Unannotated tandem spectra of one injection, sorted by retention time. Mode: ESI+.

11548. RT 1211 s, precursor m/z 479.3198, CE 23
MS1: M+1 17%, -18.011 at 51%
strong (>30%): 84.9136 99.9377 108.1209 179.8175 412.8264

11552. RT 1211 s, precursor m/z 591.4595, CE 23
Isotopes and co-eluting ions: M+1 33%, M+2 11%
strong (>30%): 591.4590
weak (<5%): 69.0620

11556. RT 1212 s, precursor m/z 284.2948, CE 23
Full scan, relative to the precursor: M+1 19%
strong (>30%): 284.2946

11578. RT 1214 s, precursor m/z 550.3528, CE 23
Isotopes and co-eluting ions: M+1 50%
strong (>30%): 66.9694 178.0673 254.7399

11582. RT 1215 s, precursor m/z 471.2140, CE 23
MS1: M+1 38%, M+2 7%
strong (>30%): 471.2141
weak (<5%): 63.0294 122.0517 237.1342 259.1696 272.8831

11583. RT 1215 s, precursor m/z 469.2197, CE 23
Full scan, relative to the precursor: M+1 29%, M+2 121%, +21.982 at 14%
strong (>30%): 469.2195
weak (<5%): 89.9987 104.9952 127.0752 132.1136 158.1796 166.9775 188.7954 275.1581 463.4980

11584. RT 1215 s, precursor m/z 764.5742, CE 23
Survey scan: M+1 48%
strong (>30%): 102.1277
medium (5-30%): 206.1465 607.3909 663.4518
weak (<5%): 157.0584 201.0685 354.1072 451.0821

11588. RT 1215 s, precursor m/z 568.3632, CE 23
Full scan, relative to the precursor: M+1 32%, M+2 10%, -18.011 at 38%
strong (>30%): 483.2702
medium (5-30%): 84.1209 345.2905 429.5196

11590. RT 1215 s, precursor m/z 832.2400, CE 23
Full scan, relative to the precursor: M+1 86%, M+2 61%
strong (>30%): 355.0699
medium (5-30%): 178.8639 179.9767 221.0841 239.0946 241.1863 281.0522 299.0613 359.0291 415.0364 429.0890

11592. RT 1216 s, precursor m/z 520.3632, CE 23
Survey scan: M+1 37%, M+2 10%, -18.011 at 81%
strong (>30%): 173.2168 207.9248 281.0487 309.7429

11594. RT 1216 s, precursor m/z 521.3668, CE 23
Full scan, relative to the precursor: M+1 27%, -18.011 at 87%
strong (>30%): 80.0264 86.9297 161.1439 192.1672 234.2468 453.2245 459.0777

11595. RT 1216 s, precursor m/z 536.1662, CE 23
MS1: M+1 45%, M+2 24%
strong (>30%): 96.9413 153.1346 281.0496 299.0615 317.9905 356.9799 415.0403 463.0199 503.1047 511.9344

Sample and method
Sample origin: Homo sapiens
Instrument: Thermo Orbitrap Exploris 240
Treatment: HCMV infection (TB40/E-GFP)
Time: 72 hours post infection
Strain: HFF-hTERT fibroblasts
Material: cultured fibroblast cells
Dataset: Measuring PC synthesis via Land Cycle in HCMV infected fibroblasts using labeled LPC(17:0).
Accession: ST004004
